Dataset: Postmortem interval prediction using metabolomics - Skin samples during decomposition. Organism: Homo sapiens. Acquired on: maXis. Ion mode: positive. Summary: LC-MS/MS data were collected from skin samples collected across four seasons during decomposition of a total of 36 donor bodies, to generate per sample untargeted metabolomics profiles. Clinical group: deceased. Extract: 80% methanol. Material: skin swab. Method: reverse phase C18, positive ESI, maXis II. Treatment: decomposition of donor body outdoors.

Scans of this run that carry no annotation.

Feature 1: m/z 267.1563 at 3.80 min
**high** 249.1698,127.0667,169.0987,155.0434,196.9881,155.1017,137.1360,209.0563,96.0420,249.1289,207.1324,160.1055,189.1320,239.0247,251.2015,223.1379,226.0891,233.1172

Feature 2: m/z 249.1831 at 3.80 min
**high** 107.0833,247.1296,187.0829,195.0473,195.1272,223.1092,233.1028,232.0494
**mid** 238.7794

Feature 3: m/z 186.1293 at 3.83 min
**high** 163.1098,186.1284,78.9506
**mid** 85.0958,139.1225,89.0383,121.0728,145.1042,121.0546,181.1259,167.0962,127.0792,100.8605

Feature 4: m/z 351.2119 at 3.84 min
**high** 351.2091
**mid** 349.1552,349.1967
**low** 333.2333,255.1297,243.1624,311.0912,287.0898,291.2370,189.0996,291.1208,281.1916,239.1741,111.0327,314.2142,189.1150,158.0107,263.1610,331.1233,102.0633,289.1877,187.0786

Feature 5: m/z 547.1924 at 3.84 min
**high** 337.1044
**mid** 338.1078,233.0760,233.0527,335.1648,335.1840,339.1151
**low** 338.0402,236.0727,234.0537,333.0780,526.2161

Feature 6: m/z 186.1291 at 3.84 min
**high** 163.1147,145.1046,169.1221
**mid** 181.1239,109.0341,127.0653,163.0930,167.0951,123.1157,164.1251,165.1160,181.0352,125.0709

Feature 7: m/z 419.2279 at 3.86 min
**high** 127.0396,145.0476,103.0384
**mid** 271.0778,187.0623,85.0287,419.2232,99.0437,289.0892,109.0305,253.0740,163.0594,111.1121,317.1983,401.2082
**low** 417.1942,128.0392,86.0301,100.0452,273.0720,215.1266,110.0294

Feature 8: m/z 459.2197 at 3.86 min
**high** 233.0827,251.1605,398.2199
**mid** 265.0255,272.1376,287.1393,424.2415,397.2008,249.1490,315.1743,332.1145,231.1001,249.1062,379.2130,168.0907,317.1735,161.0971,251.1223,298.0260,295.1071,301.1295,97.0101

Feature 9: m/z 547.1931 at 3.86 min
**high** 337.1031,338.1088
**mid** 233.0754
**low** 335.1858,371.1396,293.2214,339.1213,338.0713,321.9290,396.1530,373.1418,305.1757,288.1469,375.1711,245.1291,413.0405,395.2622,139.0113,133.0904,261.0714,285.1376,530.2156

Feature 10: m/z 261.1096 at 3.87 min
**high** 255.0292,176.1068,215.1347,218.0978,131.9292

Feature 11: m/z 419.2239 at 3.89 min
**high** 127.0386,145.0507,187.0531,128.0390,109.0242,417.2377,271.0567,207.0915
**mid** 249.1433,227.1375,233.0849,97.0684,163.0642,227.1120,318.1917,295.1418,323.1398,81.0338,124.0475,250.0772,181.0540,403.2678

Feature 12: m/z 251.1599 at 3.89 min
**high** 251.1628
**mid** 233.1173,157.1115,249.1842,159.0851,170.1479,227.0451,235.1313,235.1802

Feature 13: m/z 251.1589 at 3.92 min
**high** 251.1549,233.1031,233.1419
**mid** 235.1666,107.0483,92.0519,228.0640,235.1252,235.2076,234.1508

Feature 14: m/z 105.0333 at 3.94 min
**high** 105.0329
**low** 105.1954

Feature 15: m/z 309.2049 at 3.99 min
**high** 309.2003,293.2059,273.1840,291.1982,307.1833
**mid** 189.1074,307.1517,125.0894,235.1698,275.2053,171.1088,95.0471,107.0825,253.1835,213.1119,293.1594,163.0824,99.0803,95.0854,205.0897,275.1302,295.0323

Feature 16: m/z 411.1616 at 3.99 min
**high** 411.1639,409.2127
**mid** 351.1440,297.1671,187.1166,105.0348,211.1030,98.0868,271.1627,360.1805,351.0826,100.0662,375.2426,149.0557,154.0772,265.0679,313.1221,376.1954,109.1047,233.0341,175.1101,179.1144

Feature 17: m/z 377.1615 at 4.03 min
**high** 258.0992,105.0361,313.1018,160.9928,215.0280,178.9973,105.0203
**mid** 197.0001,313.0775,149.0587,106.0366,295.0658,267.1150,258.0485,296.0788,313.0423,249.0999,191.0600,235.1080,311.0563,277.0794,293.0687

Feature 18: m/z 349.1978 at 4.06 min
**high** 349.2007
**mid** 293.2047,267.0474,121.0986,110.1067,227.0394,347.1736
**low** 315.1626,215.1262,173.1145,107.0907,261.0466,347.2263,97.0986,140.1169,232.1050,294.1912,333.0682,245.0725,192.0733,195.1220,211.0930

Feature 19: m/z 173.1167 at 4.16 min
**high** 173.1148,155.0990
**mid** 109.1046,93.0745,157.0817,156.0995,91.0564
**low** 95.0765

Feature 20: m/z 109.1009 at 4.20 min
**high** 109.1010
**mid** 98.5113

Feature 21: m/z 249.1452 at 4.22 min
**high** 123.0736,109.0970,173.0959,149.1387,189.1236,202.1764,207.0875,205.0811,233.0183,181.1171
**mid** 187.1384

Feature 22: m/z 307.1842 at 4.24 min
**high** 307.1820
**mid** 289.1686,291.1913,263.1837,107.0525,149.0600
**low** 245.1671,286.1154,117.0743,109.0983,164.0830,205.1580,287.1345,143.0688,272.0887,197.1199,224.8669,175.1071,268.1382,119.0883,202.9879,249.1143

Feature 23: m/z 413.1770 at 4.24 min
**high** 149.0568,203.0948,193.0849,307.1358
**mid** 163.1081,149.0269,249.1858,160.9933,239.1003,188.1001,247.1019,395.2327,115.0351,385.1781,132.0763,259.1348,280.1718,211.0961,249.1160,355.1982,105.0295,251.1063

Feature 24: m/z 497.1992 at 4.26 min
**high** 259.0924,261.1105
**mid** 260.0963,261.0567,377.1198
**low** 495.2984,317.1322,262.1140,175.1060,323.1160,378.1665,271.0707,259.0116,495.2693,483.2767,280.1621,257.1417,467.1977,125.0997,117.0735,263.1704,231.0482

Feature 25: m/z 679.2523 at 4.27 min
**high** 365.1370,337.1025
**mid** 366.1390,338.1130,217.1226
**low** 167.1073,367.1261,339.1115,676.2261,364.1728,191.0786,352.1803,251.1745,351.1945,350.2109,367.1835,388.2328,183.1161,299.0953,367.2107,330.1798,83.0485

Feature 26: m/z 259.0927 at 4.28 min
**high** 259.0936
**low** 205.1683,177.1609,113.0638,89.0435,91.0563,115.0355

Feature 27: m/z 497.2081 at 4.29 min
**high** 261.1105,497.2016,259.0964,377.1579
**mid** 437.1929,262.1122,495.3118,175.1152,260.1001,438.1646,495.2663,293.1092,481.1655,442.2602,261.0287,293.0350,99.0473,163.1366,317.1046,419.2044,183.0920,245.0812

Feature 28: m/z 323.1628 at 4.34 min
**high** 323.1592
**mid** 307.1865,321.1602,174.0671,233.0611,191.1059,145.1025,242.1601,105.0384,247.2258,305.2064,111.0272,305.1461,271.1750
**low** 193.1257,261.1014,247.1386,167.8173,283.1696,288.0733,213.2286,217.1282

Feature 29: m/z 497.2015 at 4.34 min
**high** 261.1069,497.1997
**mid** 437.1924,189.0938,377.1505,283.1775,419.1777,438.1852,233.0764,262.1165,259.0883,337.1058,157.0959,175.1540,95.0427,127.1182,189.1358,495.1693,149.0589,181.1318,328.2231,355.1535

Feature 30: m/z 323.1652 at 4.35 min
**high** 163.1458,307.1671,306.2159,153.1302,283.2413,174.9736,107.0192,289.1855,279.1924,223.1328,283.2757,305.1607,315.1341,155.1062,263.0987,137.0869,141.0893,287.1051,251.1465
**mid** 179.0916,271.1691,233.1672

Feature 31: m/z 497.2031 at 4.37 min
**high** 261.1101,497.2011
**mid** 259.0992,377.1600,293.1865,334.0938,449.1657,495.3021,377.0980,437.1867,105.0375,233.7330,175.1245,437.1622,181.1367,117.0636,262.0887,235.1378,291.1950,123.1127,317.1325,378.1446

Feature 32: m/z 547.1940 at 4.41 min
**high** 337.1018,338.1095
**mid** 233.0841,309.1691,233.0557
**low** 335.2092,545.2913,335.1650,427.3170,272.1006,245.0338,545.1591,336.2162,338.1588,351.2162,263.0733,307.1620,353.1814,336.9956,261.1156,331.7187,307.1364

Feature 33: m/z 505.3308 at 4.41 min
**high** 505.3347,387.2056,277.2042
**mid** 278.2184,247.0938,261.1029,149.0627,229.0618,503.2906,173.1324,137.0454,259.2024,211.1192,233.0863,388.1849,262.1106,93.0728,369.2102,503.2093,181.1177,167.0272,211.0583

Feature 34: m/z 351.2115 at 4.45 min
**high** 351.2125
**mid** 349.1915
**low** 139.1116,333.1989,285.0694,293.1947,286.0976,185.0972,286.0758,229.0559,301.1263,138.0520,141.1082,281.2264,273.0858,296.0435,83.0826,195.1279,333.1732,169.1194,215.0632,331.1704

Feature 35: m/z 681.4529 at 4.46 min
**high** 353.2267,365.1339,337.1026
**mid** 351.2134,354.2309,366.1373,338.1056,352.2191
**low** 367.1171,387.2082,355.2336,367.2151,311.2176,349.1890,229.0727,369.2127,354.1700

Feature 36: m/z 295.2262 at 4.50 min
**high** 277.2083,293.2046,293.1770
**mid** 235.1334,95.0519,211.0804,91.0479,211.0577,178.1125,151.0670,167.1086,224.1094,161.1287,221.1371,154.1223,235.1099,267.1805,125.0976,111.0790,105.0212,165.0876,261.2121

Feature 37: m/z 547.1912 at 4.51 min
**high** 337.1028
**mid** 335.2155,233.0739,338.1031,335.1826
**low** 338.0721,336.2172,545.3194,336.2389,333.1898,184.0756,336.1771,152.0586,433.2001,378.2700,416.1624,123.1120

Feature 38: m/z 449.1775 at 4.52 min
**high** 449.1747
**mid** 333.0927,447.2042,447.2589,333.1767,229.0544,295.2341,205.0858,242.1305,265.1163,345.1831,209.0798,305.1362,249.1455,139.0483,138.0598,225.1042,227.0653,353.1387,227.2025,195.1730,223.0948

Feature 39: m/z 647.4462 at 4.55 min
**high** 333.2001,337.1045,335.2168
**mid** 334.2079,336.2150,338.1071
**low** 337.2222,317.2044,369.1856,333.1154,351.1817,331.1694,353.2310,336.1419

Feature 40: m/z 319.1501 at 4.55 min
**high** 319.1541
**mid** 197.1088,259.0764,234.0781,107.0453,164.9973,233.0312,151.0721,149.0515,284.1767,169.1229,317.1296,309.0717,229.1603,259.1953,302.2576,281.9933,175.0954
**low** 197.0111,179.0955,239.8706,301.1805

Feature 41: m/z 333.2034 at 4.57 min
**high** 333.1997
**mid** 149.0574,331.1862
**low** 113.0402,151.1205,315.1140,99.0421,261.0976,283.1347,293.1579,150.0491,279.1790,316.1936,264.0359,277.2046,297.2137,281.1695,225.0741,265.1819,278.2139,299.1320,309.1321

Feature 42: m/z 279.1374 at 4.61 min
**high** 279.1362
**mid** 131.0495,132.0500,237.0863,277.2111,277.1846
**low** 237.1086,169.0750,183.0748,95.0901,93.0733,186.1025,99.0814,85.0621,167.0623,133.0626,151.0969,172.0642,262.0999,79.0538,193.0621,263.1736

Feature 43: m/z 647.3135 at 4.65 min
**high** 337.1033,333.2025
**mid** 335.2206,334.2032
**low** 335.1656,331.1767,315.1353,337.1995,338.1061,336.2292,407.1985,351.1836,331.1330,336.9779,323.1697,177.1285,355.2147,424.2412,195.0241,245.1569

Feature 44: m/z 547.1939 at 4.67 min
**high** 337.1050
**mid** 233.0811,338.0989,335.2148,336.1922
**low** 545.3630,335.1867,333.2019,545.3028,408.1798,506.2873,337.0178,105.0660,191.0434,261.1547,349.0862,369.1746,545.2569,309.2156,325.2027,333.1503,338.0491

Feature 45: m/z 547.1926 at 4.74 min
**high** 337.1019
**mid** 338.1038,233.0770,335.2197,234.0837,545.3580
**low** 335.1889,333.1475,339.1129,279.1512,109.0614,256.1432,233.0405,262.0964,334.1142,383.2098,337.9741,275.0249,185.1053,338.2020,360.9108,287.1017

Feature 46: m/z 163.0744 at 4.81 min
**high** 163.0734,105.0371
**mid** 105.4351

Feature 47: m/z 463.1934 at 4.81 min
**high** 233.0835,243.0896,261.1083,461.2273,363.2076,347.0880,351.1873,461.2983,123.0394,171.1020,293.1632,425.2738,399.1024,402.1286,161.1323,336.2222,445.3072,341.1411,99.0463,276.9601,295.2041,357.1586

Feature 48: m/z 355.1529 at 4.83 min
**high** 355.1498,243.1056,353.2308,297.1039
**mid** 285.1044,211.0827,235.0875,298.1162,244.0964,335.2235,146.1170,321.2473,245.0850,239.0691,229.0905,257.2058,277.2093,229.0488,235.0574,253.0967,172.1776,273.1423

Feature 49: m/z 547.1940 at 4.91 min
**high** 337.1034
**mid** 338.1049,233.0761,545.3367,339.1122,545.2845,335.0807,115.9508,231.1050
**low** 319.1642,527.3523,503.3125,313.1824,211.0643,163.0539,335.0009,407.0705,514.9612,261.1159,283.0265,311.0533,321.1172

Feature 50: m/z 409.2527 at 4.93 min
**high** 409.2530
**mid** 163.0989,407.2470,179.1140,351.1814,295.2343,235.0890,190.0566,262.1776,323.1360,338.0973,299.1768,385.1864,166.0773,335.2237,211.0312,191.1040,239.1290,279.1290,385.1429,192.0935,117.0641

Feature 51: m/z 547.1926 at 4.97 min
**high** 337.1028
**mid** 338.1074,233.0789,307.1927,335.2208,339.1107
**low** 545.3663,234.0777,545.2906,109.0976,233.0449,289.1118,453.9258,259.1554,153.0924,189.1278,213.0798,338.2401,287.1853,168.0609,177.0951,123.0432

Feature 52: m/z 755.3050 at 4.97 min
**high** 755.3055
**mid** 695.2633,696.2978,635.2599,365.1351,636.2888,373.2126,575.2216,183.1199,313.1799,696.2501,253.1621,289.1793,367.9797,191.1410,253.1432,387.2160,378.1819,696.0948
**low** 123.0766,195.1157,337.1040

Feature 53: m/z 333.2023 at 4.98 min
**high** 333.2005
**mid** 149.0600
**low** 149.0333,279.2240,331.1805,190.1185,285.0440,297.2111,179.1018,315.1296,151.0921,259.1274,331.0965,297.1437,261.1532,109.1020,173.1041,238.9934,244.1291,315.2130,205.0505,271.0806

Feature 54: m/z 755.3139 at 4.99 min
**high** 695.2922,253.1544,635.2626,636.2620,280.1528,515.2106,254.1632,696.2792
**mid** 455.2098,753.2990,577.2355,576.2236,455.1452,183.0631,313.1689,221.0798,445.2094,445.2480,631.6509,165.0732,365.1402,232.1334

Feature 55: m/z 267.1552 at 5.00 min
**high** 267.1526
**mid** 250.1514,213.1304,249.1409,161.0938,217.0225,181.1149,225.1500,221.1531,231.1290,244.1187,107.0715,169.1113,179.1366,239.1693,109.0337,265.1412

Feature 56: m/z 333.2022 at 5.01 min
**high** 333.2009
**mid** 149.0593,149.0388
**low** 331.1718,150.0629,331.1046,323.1192,207.0746,125.0983,296.2362,140.1165,217.0767,251.1787,229.1583,285.0548,274.0865,279.2320,215.0291,229.0986,260.1960,163.1108,313.2377

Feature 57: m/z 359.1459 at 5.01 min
**high** 359.1413,163.0773,147.0452
**mid** 357.1903,149.0614,186.0557,293.2265,127.0849,199.1233,244.0627,118.0732,163.0327,284.0806,357.2563,211.0912,223.1088,357.1625,275.1933,269.1308,143.0518,164.0749,343.1571

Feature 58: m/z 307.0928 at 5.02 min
**high** 307.0897
**mid** 289.1783,291.1933,193.1250,189.1104,283.0193,271.1677
**low** 261.1941,248.0874,290.9801,205.0579,290.1725,171.0276,125.1329,289.1450,155.0078,147.0845,129.0527,151.1110,191.1075,243.0675,91.0532

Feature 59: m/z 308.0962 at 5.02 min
**high** 308.0976,291.1929,289.1770,175.0988
**mid** 109.0688,171.1171,233.1427,241.1000,161.1359,145.1069,151.0729,203.1603,194.1345,290.1756,187.1512,207.1307,261.1833,289.1040,83.0537,166.0894,179.1066,195.1354

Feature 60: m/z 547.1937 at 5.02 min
**high** 337.1010
**mid** 338.1029,233.0801,307.0906,545.3551,545.3188,335.2193
**low** 355.1058,337.0180,339.1181,308.0981,529.2830,243.1054,125.0923,171.0906,511.3316,249.0447,359.2407,181.0841,304.1172,262.1149,381.2063

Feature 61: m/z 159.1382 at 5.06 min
**high** 103.0590,114.0959,117.0864,89.0561,95.0883,97.9865,141.0916

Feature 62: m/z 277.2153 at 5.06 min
**high** 233.1237,189.1200,261.2051,235.1722,149.1370,151.0755,137.0904,275.2815,121.1078,213.1188,191.1775,217.1993,187.1348,153.0937,163.1170,95.0833,107.0902,147.0882,179.0005,236.1582,175.1168,123.0818

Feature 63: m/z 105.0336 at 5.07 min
**high** 105.0350
**mid** 105.0135,105.0710
